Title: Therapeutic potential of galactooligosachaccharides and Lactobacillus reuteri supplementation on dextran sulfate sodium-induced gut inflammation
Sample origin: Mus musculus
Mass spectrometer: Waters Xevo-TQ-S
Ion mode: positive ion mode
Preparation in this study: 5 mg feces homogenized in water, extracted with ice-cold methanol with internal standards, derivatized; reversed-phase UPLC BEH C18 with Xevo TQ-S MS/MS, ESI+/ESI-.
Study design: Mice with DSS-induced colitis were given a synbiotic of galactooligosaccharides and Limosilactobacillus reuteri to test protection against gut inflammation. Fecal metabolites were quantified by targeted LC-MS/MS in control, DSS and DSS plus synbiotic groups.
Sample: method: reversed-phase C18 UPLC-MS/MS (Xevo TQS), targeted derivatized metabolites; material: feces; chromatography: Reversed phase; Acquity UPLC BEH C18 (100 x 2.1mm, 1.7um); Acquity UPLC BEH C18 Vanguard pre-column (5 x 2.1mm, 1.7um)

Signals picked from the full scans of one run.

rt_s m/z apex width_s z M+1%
38 310.200 1.5e5 2 - -
39 282.100 5.5e4 4 - -
47 310.200 2.8e5 2 - -
47 282.100 1.6e6 1 - -
49 362.100 2.6e3 2 - -
51 305.300 4.6e5 3 - -
60 305.300 7.9e3 2 - -
64 305.300 2.6e3 1 - -
65 282.100 4.3e3 1 - -
67 310.200 1.8e5 10 - -
67 368.100 7.6e3 1 - -
70 282.100 2.2e5 2 - -
70 305.300 1.4e4 1 - -
74 305.300 6.2e3 1 - -
77 305.300 5.6e3 1 - -
86 305.300 1.9e4 2 - -
